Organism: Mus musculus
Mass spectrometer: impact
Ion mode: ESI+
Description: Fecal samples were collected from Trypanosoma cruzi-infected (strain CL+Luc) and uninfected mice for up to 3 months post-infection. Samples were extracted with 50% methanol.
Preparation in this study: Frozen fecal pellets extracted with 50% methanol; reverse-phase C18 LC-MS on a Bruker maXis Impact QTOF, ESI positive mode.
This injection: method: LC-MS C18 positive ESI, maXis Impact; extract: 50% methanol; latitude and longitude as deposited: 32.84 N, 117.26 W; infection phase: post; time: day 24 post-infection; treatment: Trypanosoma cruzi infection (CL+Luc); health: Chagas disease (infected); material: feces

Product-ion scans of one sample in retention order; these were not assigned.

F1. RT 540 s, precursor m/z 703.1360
87.048 7
89.064 5
99.086 6
115.078 4
117.095 11
133.089 11
144.080 4
157.126 5
173.100 4
175.137 8
177.116 4
233.178 5
389.249 4
447.291 4
491.315 4
505.332 6
563.371 4
593.390 4
651.430 4
699.978 5
700.452 3
703.135 100

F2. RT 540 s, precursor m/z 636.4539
99.084 11
117.095 32
133.089 12
157.128 14
175.137 29
177.118 12
233.178 14
313.203 12
331.211 17
363.201 15
389.251 28
421.241 14
425.267 14
447.295 27
448.300 11
505.336 32
563.381 27
595.366 15
621.418 26
634.082 91
634.416 100
634.750 71

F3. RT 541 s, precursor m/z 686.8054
87.048 33
99.084 22
115.079 26
117.096 59
133.090 40
157.126 25
175.135 30
177.117 29
405.249 20
435.255 20
463.287 19
477.308 21
493.299 21
521.331 22
593.383 21
595.370 20
683.449 80
683.785 100
684.122 88
684.455 34
684.959 28
685.218 24

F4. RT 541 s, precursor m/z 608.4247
99.084 33
115.080 33
117.095 100
133.090 31
175.136 65
233.180 30
313.203 41
333.188 28
371.245 37
381.237 28
389.254 72
439.280 38
447.292 75
449.268 29
468.302 32
497.320 29
505.333 67
507.313 38
563.379 52
565.363 48
605.414 32
606.066 31

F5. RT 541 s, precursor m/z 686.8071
87.049 38
89.064 44
99.084 58
115.078 47
117.094 90
133.091 68
157.126 43
175.137 76
177.118 44
233.180 33
389.248 30
405.250 34
447.294 37
463.292 35
477.301 30
637.409 29
665.442 30
683.451 100
683.787 95
684.124 63
684.456 48
685.213 56

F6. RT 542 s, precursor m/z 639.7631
87.049 4
99.084 4
115.079 6
117.094 9
133.090 9
157.126 6
175.137 10
233.179 5
313.202 5
331.211 6
363.202 6
389.252 10
396.239 6
421.243 5
425.265 6
447.298 12
483.306 5
505.335 9
563.376 10
595.368 5
621.418 8
639.761 100

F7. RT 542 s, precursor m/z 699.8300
87.049 32
89.064 26
115.079 36
117.094 65
133.090 43
157.125 24
175.137 55
177.117 35
233.179 24
389.255 31
447.292 35
491.306 19
505.332 28
549.352 21
563.377 26
607.398 23
621.420 28
679.458 26
695.455 19
697.451 87
697.790 100
698.122 70

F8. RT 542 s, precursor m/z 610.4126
115.080 4
117.094 11
175.137 8
331.212 5
333.192 3
371.242 4
375.235 4
389.252 10
391.233 4
409.271 3
410.259 4
429.289 4
439.283 4
447.293 11
448.295 4
449.273 4
468.303 4
505.336 7
507.316 4
563.376 8
565.359 4
610.409 100

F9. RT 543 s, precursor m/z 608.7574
87.049 33
117.096 100
133.089 33
157.126 38
175.137 82
233.178 31
313.202 33
333.190 42
371.242 33
389.251 77
390.260 27
391.231 36
410.262 37
447.295 86
449.272 57
468.304 52
505.336 84
506.341 37
507.312 39
563.372 57
565.360 42
605.401 42

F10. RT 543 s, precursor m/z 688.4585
87.049 4
89.065 4
99.085 5
115.080 5
117.095 14
133.089 9
157.126 6
175.137 7
177.115 4
233.177 5
363.201 4
419.259 4
447.290 7
477.301 4
505.334 6
535.344 4
563.378 4
621.415 4
637.415 4
679.459 5
685.450 6
688.458 100

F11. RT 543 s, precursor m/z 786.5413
117.095 9
157.108 3
157.124 3
175.137 7
186.128 3
233.178 3
331.212 3
389.252 7
447.295 9
448.297 2
505.334 8
506.338 2
563.375 7
621.418 6
622.425 2
679.459 6
737.502 5
783.540 3
783.877 4
784.208 3
784.544 2
786.541 100

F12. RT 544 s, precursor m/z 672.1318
87.050 31
89.064 31
99.084 34
115.079 38
117.095 87
133.089 72
157.127 37
175.138 65
177.118 29
233.178 28
347.206 27
389.250 27
449.273 26
468.297 29
521.330 32
535.344 26
651.422 26
668.775 79
669.113 100
669.446 84
669.775 29
670.461 45

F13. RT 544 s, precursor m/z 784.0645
99.084 11
117.095 41
157.108 16
157.124 16
175.136 32
186.127 16
215.148 10
233.176 16
331.208 11
389.251 23
447.295 34
505.334 27
506.338 11
563.378 26
621.417 26
679.460 22
737.503 18
780.846 77
781.184 100
781.515 74
781.852 39
782.185 15

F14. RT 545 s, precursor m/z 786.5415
117.095 6
157.108 3
157.125 3
175.136 6
186.128 4
215.149 2
233.178 3
313.200 3
331.212 3
389.251 6
447.294 8
505.335 9
506.340 2
563.376 8
621.420 6
622.424 3
679.461 5
680.461 2
737.499 5
783.875 2
784.210 2
786.540 100

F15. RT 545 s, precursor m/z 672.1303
87.048 36
89.064 36
99.085 65
117.095 100
133.089 55
157.126 39
175.136 93
177.116 40
233.176 37
389.250 44
391.229 35
419.261 37
447.296 54
449.274 37
505.333 33
535.347 45
621.418 33
651.433 33
668.775 90
669.110 95
669.446 70
670.456 55

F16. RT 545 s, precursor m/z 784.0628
99.085 15
115.079 16
117.095 51
157.109 17
157.125 25
175.137 47
186.128 23
233.178 24
331.212 14
389.253 34
447.294 56
505.336 42
506.339 16
563.376 46
621.419 40
679.457 34
737.503 27
780.848 87
781.182 100
781.518 81
781.850 39
782.186 15

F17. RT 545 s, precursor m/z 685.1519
89.065 35
99.084 37
115.078 29
117.094 73
133.090 34
157.126 34
175.136 57
177.115 33
233.178 22
313.200 22
389.252 49
393.218 22
447.290 55
469.292 23
505.336 59
563.374 43
621.414 25
651.429 22
679.457 24
682.776 79
683.116 97
683.442 100

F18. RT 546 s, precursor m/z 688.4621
115.080 4
117.094 12
133.091 6
157.126 4
175.138 7
177.117 6
233.178 4
389.254 7
393.213 4
447.292 10
451.254 4
469.292 5
505.336 10
527.332 4
556.354 4
563.376 5
567.336 4
621.421 8
625.379 4
679.462 8
683.427 4
688.460 100

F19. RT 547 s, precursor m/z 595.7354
115.080 3
117.095 6
133.090 3
157.126 3
175.137 5
313.201 3
331.211 3
347.207 5
371.246 3
389.253 6
417.262 3
446.288 3
447.295 10
463.288 3
475.309 4
504.323 3
505.338 7
521.332 4
563.375 7
564.384 2
579.375 4
595.734 100

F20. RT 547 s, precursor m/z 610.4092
117.096 9
133.091 3
175.137 10
313.200 3
331.211 4
333.188 4
371.239 3
380.245 3
381.233 3
389.254 9
390.254 3
391.231 4
409.269 3
410.260 7
447.296 12
448.295 3
468.302 5
505.339 8
507.319 3
563.375 7
565.359 4
610.409 100

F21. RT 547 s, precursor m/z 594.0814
117.095 84
175.137 63
313.200 33
331.211 34
347.207 35
371.245 31
389.252 74
390.256 28
405.248 44
409.273 38
447.294 100
448.305 28
463.286 33
505.334 80
506.336 29
521.328 28
563.377 80
579.376 38
591.069 27
591.384 53
591.635 50
591.886 50

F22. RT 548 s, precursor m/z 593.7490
115.079 35
117.095 45
175.137 31
233.180 27
313.200 35
331.215 39
388.245 28
389.253 99
405.247 38
409.273 34
417.270 25
446.289 36
447.300 76
463.286 42
475.310 43
505.338 100
521.331 26
563.380 45
564.384 27
579.373 39
591.386 54
591.636 42

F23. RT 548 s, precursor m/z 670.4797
89.064 20
99.085 24
115.081 20
117.095 52
133.090 29
157.126 31
175.137 43
233.176 25
313.205 19
389.248 43
407.230 19
418.259 20
447.293 77
476.299 24
505.332 43
563.375 46
621.414 40
639.399 21
667.416 21
668.106 84
668.440 100
668.775 69

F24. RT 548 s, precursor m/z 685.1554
99.085 18
115.078 13
117.096 38
133.090 16
157.127 19
175.137 23
233.178 16
389.252 32
393.214 16
447.294 32
469.795 13
505.336 34
563.374 27
567.339 12
621.420 21
625.378 13
659.111 20
659.444 15
679.461 22
682.781 79
683.115 100
683.447 66

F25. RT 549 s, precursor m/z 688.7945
99.085 6
115.080 7
117.095 13
133.090 8
175.137 12
233.179 6
382.226 7
389.254 15
393.212 7
411.248 6
447.297 15
469.292 6
498.313 5
505.335 16
506.339 6
563.379 12
567.336 6
621.419 12
625.380 6
679.462 9
683.417 6
688.796 100

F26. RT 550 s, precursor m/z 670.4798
87.049 21
99.084 25
115.080 19
117.095 62
133.089 39
157.125 18
175.137 37
233.179 29
349.186 37
389.249 55
407.225 22
447.294 72
476.295 21
505.332 53
563.376 61
581.353 20
621.418 35
639.392 26
644.435 20
668.103 94
668.440 100
668.774 74

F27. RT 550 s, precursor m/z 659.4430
89.064 7
117.095 14
133.090 8
157.124 5
175.135 12
233.177 6
313.203 6
331.212 5
363.205 5
371.241 5
389.255 14
396.244 5
421.241 5
425.268 6
447.297 15
483.307 7
505.335 10
563.380 11
621.420 7
622.422 6
653.410 6
659.443 100

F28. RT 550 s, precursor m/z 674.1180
99.084 6
117.095 20
133.090 7
157.125 7
175.137 9
177.116 6
233.178 7
313.203 8
331.214 7
349.184 5
360.218 5
371.239 7
389.252 15
418.258 8
447.291 19
476.297 8
505.334 17
534.344 5
563.375 14
621.417 12
639.400 7
674.119 100

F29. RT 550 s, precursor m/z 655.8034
89.064 33
99.085 31
115.079 38
117.096 66
133.090 43
157.127 41
175.136 62
177.116 32
233.178 31
313.204 31
331.212 33
363.197 32
389.254 67
425.263 29
447.295 97
505.336 62
537.326 29
563.377 58
621.419 65
653.425 100
653.764 80
654.101 98

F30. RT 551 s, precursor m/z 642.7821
87.048 32
89.065 39
99.085 64
115.080 51
117.096 98
133.089 56
157.126 56
175.137 79
233.181 45
331.213 32
389.252 69
433.281 32
435.260 32
447.293 67
505.337 78
563.376 40
621.421 66
639.423 73
639.668 42
639.759 100
640.096 35
640.422 54

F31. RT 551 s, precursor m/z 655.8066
99.085 31
117.095 80
157.126 31
175.136 61
177.117 28
233.177 36
331.213 29
363.200 40
367.221 28
389.253 69
421.242 32
447.296 86
454.287 40
479.280 29
483.308 39
505.338 57
563.377 51
595.369 29
621.419 51
653.425 100
653.767 85
654.101 74

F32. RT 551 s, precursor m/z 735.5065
87.047 29
89.064 23
99.085 44
115.080 38
117.095 100
133.090 53
157.127 39
175.136 57
177.116 24
233.177 29
447.282 20
505.339 18
653.413 19
667.425 19
681.443 19
683.422 20
725.466 20
731.814 49
732.148 73
732.485 71
732.818 44
733.153 23

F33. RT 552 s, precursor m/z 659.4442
117.095 15
133.089 8
157.127 8
175.137 10
233.179 6
313.200 7
331.212 6
363.204 9
371.247 6
389.254 15
396.248 6
425.264 8
438.293 6
447.294 19
448.300 7
454.288 9
483.306 7
505.334 14
563.377 12
621.423 12
653.410 9
659.443 100

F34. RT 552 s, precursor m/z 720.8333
87.048 38
89.064 20
99.085 38
115.079 25
117.095 68
133.091 41
157.127 24
175.136 63
177.115 22
233.179 27
363.204 20
417.264 17
419.262 22
447.287 21
493.298 19
535.349 18
623.397 21
637.412 17
717.480 74
717.812 100
718.143 56
718.475 26

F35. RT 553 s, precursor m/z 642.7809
99.085 37
115.079 35
117.096 100
133.090 43
157.126 47
175.137 61
233.177 30
331.214 30
389.255 75
403.256 31
432.272 35
433.278 31
435.261 48
447.293 80
461.294 27
490.316 31
505.337 65
563.381 48
609.383 36
621.420 53
639.423 80
639.760 32

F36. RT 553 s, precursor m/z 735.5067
87.048 34
89.064 27
99.085 44
115.080 39
117.095 97
133.091 62
157.126 58
175.137 83
177.116 34
233.179 53
389.251 32
419.264 28
447.290 25
491.319 24
505.330 29
593.388 26
607.397 27
621.419 28
731.819 68
732.151 100
732.487 67
732.820 35

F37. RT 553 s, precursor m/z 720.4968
87.048 37
89.064 31
99.085 32
115.081 44
117.095 100
133.090 66
157.127 42
175.137 61
177.117 24
233.179 28
447.288 22
463.287 22
535.349 20
593.385 21
623.399 20
637.416 21
695.454 23
709.471 23
717.140 31
717.476 93
717.811 62
718.146 54

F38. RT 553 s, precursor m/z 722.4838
87.049 5
89.064 5
99.084 4
115.080 4
117.095 13
133.090 9
157.127 8
175.137 7
177.117 5
233.180 5
361.222 4
391.233 4
396.246 4
405.244 4
447.283 6
505.329 4
623.405 4
639.398 4
667.428 4
695.461 4
711.450 4
722.483 100

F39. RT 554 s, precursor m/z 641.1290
99.085 42
117.096 88
133.090 42
157.126 35
175.137 66
233.179 36
331.210 32
377.220 40
389.253 74
447.295 100
461.294 35
490.316 35
493.295 38
505.336 71
563.378 65
609.381 39
621.421 53
638.755 38
638.917 46
639.091 57
639.165 56
639.422 98

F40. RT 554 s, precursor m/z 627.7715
87.048 28
89.064 32
115.079 34
117.095 100
133.090 43
157.126 50
175.135 46
313.202 28
389.255 68
391.231 27
419.264 31
447.296 74
468.300 30
505.334 70
563.378 52
565.361 32
621.415 40
623.398 27
624.404 26
624.754 46
625.086 68
625.412 42

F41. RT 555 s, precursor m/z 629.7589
99.085 4
115.079 4
117.096 9
157.126 4
175.137 6
389.251 10
391.232 4
405.248 3
410.259 3
447.294 9
449.277 4
468.299 4
497.321 3
505.335 7
507.312 4
563.376 5
593.388 4
623.402 4
626.672 4
627.912 8
628.160 11
629.758 100

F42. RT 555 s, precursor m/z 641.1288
117.095 96
133.090 46
157.125 37
175.137 75
233.178 42
313.202 41
377.217 42
389.255 81
435.257 38
447.294 90
461.298 42
490.315 42
493.299 39
505.336 71
563.379 71
609.384 43
621.417 62
638.753 100
638.915 37
639.088 89
639.166 44
639.422 80

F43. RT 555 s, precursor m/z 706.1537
87.048 20
89.064 20
99.085 25
115.079 29
117.095 76
133.090 50
157.125 32
175.137 56
177.117 28
233.177 25
391.232 21
405.248 19
419.263 24
463.288 19
477.307 21
505.334 21
637.415 19
695.453 25
702.802 62
703.134 100
703.472 44
703.796 26

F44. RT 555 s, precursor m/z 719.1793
89.065 22
99.085 56
115.079 27
117.095 88
133.090 55
157.127 43
175.137 62
177.117 31
233.180 37
389.251 30
447.294 34
491.305 25
505.337 31
549.357 22
621.424 26
651.436 23
679.462 25
695.456 22
709.470 22
716.806 73
717.138 100
717.474 87

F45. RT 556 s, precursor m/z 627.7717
99.084 28
117.095 95
133.090 29
175.137 54
177.117 28
313.200 30
331.212 43
389.253 87
391.235 37
439.279 40
447.297 100
449.276 35
468.300 38
505.336 65
507.317 47
563.377 66
565.359 34
621.419 50
623.398 37
624.407 31
624.752 30
625.088 50

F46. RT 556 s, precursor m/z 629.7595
117.095 7
157.125 3
175.138 6
233.176 4
331.214 4
381.240 3
389.253 9
391.232 5
409.268 4
439.282 5
447.293 8
448.297 3
449.273 5
468.302 4
505.334 8
507.314 3
563.379 7
621.420 8
623.401 4
627.910 5
628.156 4
629.756 100

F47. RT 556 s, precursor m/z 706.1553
87.048 38
89.064 27
99.085 62
115.079 58
117.095 98
133.090 58
157.126 55
175.137 80
177.117 46
233.177 40
391.233 25
419.262 34
425.269 25
447.293 41
477.302 25
505.330 34
593.389 27
651.433 28
702.798 81
703.135 100
703.468 58
703.801 29

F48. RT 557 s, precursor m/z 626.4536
99.084 31
117.095 78
157.127 42
175.136 59
313.200 36
381.237 34
389.252 100
391.233 39
410.259 35
439.280 38
447.297 95
449.272 38
468.302 33
505.338 62
507.318 33
563.379 83
565.357 31
621.420 64
623.398 40
624.081 43
624.410 63
624.749 50

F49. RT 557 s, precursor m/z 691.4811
87.049 16
89.064 13
99.085 24
117.095 56
133.090 32
157.125 28
175.136 28
233.177 21
391.231 18
419.260 15
463.292 19
477.308 14
505.333 14
521.329 14
623.398 17
637.415 15
667.425 18
688.124 69
688.460 100
688.795 58
689.130 31
689.462 19

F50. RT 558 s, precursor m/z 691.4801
87.049 25
89.065 24
99.084 42
115.078 23
117.095 86
133.089 41
157.126 41
175.136 54
177.113 22
233.178 23
395.250 24
447.294 23
449.273 24
477.305 30
505.340 27
535.342 28
651.429 28
688.121 81
688.456 100
688.791 64
689.124 32
689.463 26

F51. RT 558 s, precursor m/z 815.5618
99.085 3
117.095 7
157.107 3
157.125 4
175.137 7
186.128 4
233.178 3
389.254 7
447.295 9
505.335 8
563.377 8
564.380 3
621.420 7
679.462 7
680.466 3
737.504 6
795.544 4
812.893 6
813.230 7
813.562 6
813.897 3
815.563 100

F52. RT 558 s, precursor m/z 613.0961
89.064 28
99.085 26
117.094 64
133.089 29
157.129 29
175.137 38
313.203 25
331.212 31
347.207 28
389.253 74
405.247 39
417.268 26
447.296 100
463.292 31
505.336 72
506.340 24
521.330 29
563.377 58
579.372 34
610.075 25
610.410 44
611.393 33

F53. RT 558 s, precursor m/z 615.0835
117.095 6
175.136 6
233.178 3
313.201 3
331.211 5
359.227 3
371.244 3
388.244 4
389.253 9
405.249 5
417.266 5
446.289 4
447.294 10
448.299 3
463.292 4
475.314 3
504.329 4
505.335 7
521.339 3
563.379 7
579.370 3
615.081 100

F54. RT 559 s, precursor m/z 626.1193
115.079 34
117.095 86
175.137 56
233.177 28
333.192 31
381.239 27
389.253 57
391.236 35
409.268 33
410.262 32
439.283 30
447.296 86
449.275 43
497.321 33
505.336 84
507.312 32
563.380 58
565.359 39
621.417 52
623.398 40
624.078 80
624.412 100

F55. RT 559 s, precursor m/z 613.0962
87.048 31
115.080 37
117.095 65
133.091 34
157.127 26
175.138 45
313.202 27
331.211 32
389.253 77
405.247 37
417.270 31
447.296 100
463.293 35
504.327 27
505.334 81
521.332 29
563.378 68
564.385 26
579.372 43
610.078 27
610.409 32
611.385 30

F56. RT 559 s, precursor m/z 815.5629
117.095 6
157.108 3
157.126 3
175.137 5
186.128 4
233.179 3
389.253 7
447.295 9
505.336 10
563.379 8
564.381 2
621.418 7
622.425 2
679.462 7
737.503 5
738.508 2
795.546 4
812.894 4
813.228 5
813.563 4
813.897 2
815.563 100

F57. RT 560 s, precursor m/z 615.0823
117.095 8
133.090 3
175.137 6
233.180 3
313.203 3
331.213 3
380.251 3
388.244 4
389.254 10
405.250 4
417.266 5
446.287 4
447.297 11
463.292 4
475.307 4
503.320 3
504.325 3
505.335 8
521.336 3
563.379 8
579.373 3
615.082 100

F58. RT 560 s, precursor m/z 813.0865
99.085 36
115.079 29
117.095 96
157.108 34
157.126 43
175.137 85
186.128 49
215.150 27
233.178 56
331.213 26
389.253 77
447.295 87
505.336 100
506.341 29
563.377 83
621.420 86
622.423 27
679.461 74
680.466 29
737.504 60
795.545 46
809.862 26

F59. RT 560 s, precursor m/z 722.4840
99.084 7
115.079 5
117.095 11
133.090 5
144.082 4
157.126 5
175.137 10
233.180 5
389.254 7
433.266 4
437.237 5
447.294 9
491.311 6
505.336 10
549.346 5
563.377 8
578.364 4
607.393 5
621.419 8
669.402 5
679.461 5
722.484 100

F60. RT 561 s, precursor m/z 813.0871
99.084 37
115.080 29
117.095 100
157.108 32
157.126 41
175.137 82
186.127 42
233.178 48
331.212 24
389.252 73
447.294 93
448.297 24
505.336 99
506.337 23
563.378 87
564.383 31
621.419 77
622.421 32
679.459 69
680.464 27
737.503 58
795.544 38

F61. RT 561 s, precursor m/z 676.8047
87.049 27
99.084 31
115.079 37
117.095 82
133.090 42
157.126 40
175.137 49
177.117 26
233.178 34
389.254 35
419.265 27
447.296 42
477.304 29
505.334 38
563.380 36
621.419 25
651.427 28
673.448 68
673.782 100
674.118 62
674.207 47
674.454 87

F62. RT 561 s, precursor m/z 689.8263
87.049 25
99.085 37
115.079 30
117.095 89
133.090 43
157.126 34
175.137 51
349.187 28
371.244 24
389.247 55
418.256 29
433.279 30
447.291 77
476.297 28
505.335 56
563.373 62
621.420 42
639.390 33
679.460 45
687.452 84
687.787 96
688.123 100

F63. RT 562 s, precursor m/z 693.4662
87.049 5
89.065 5
99.085 6
117.094 12
133.089 8
157.125 5
175.136 9
177.116 4
233.176 5
313.202 5
349.186 4
389.250 11
418.257 7
447.289 13
476.303 5
505.330 11
534.340 5
563.373 11
621.412 8
679.457 9
691.470 4
693.464 100
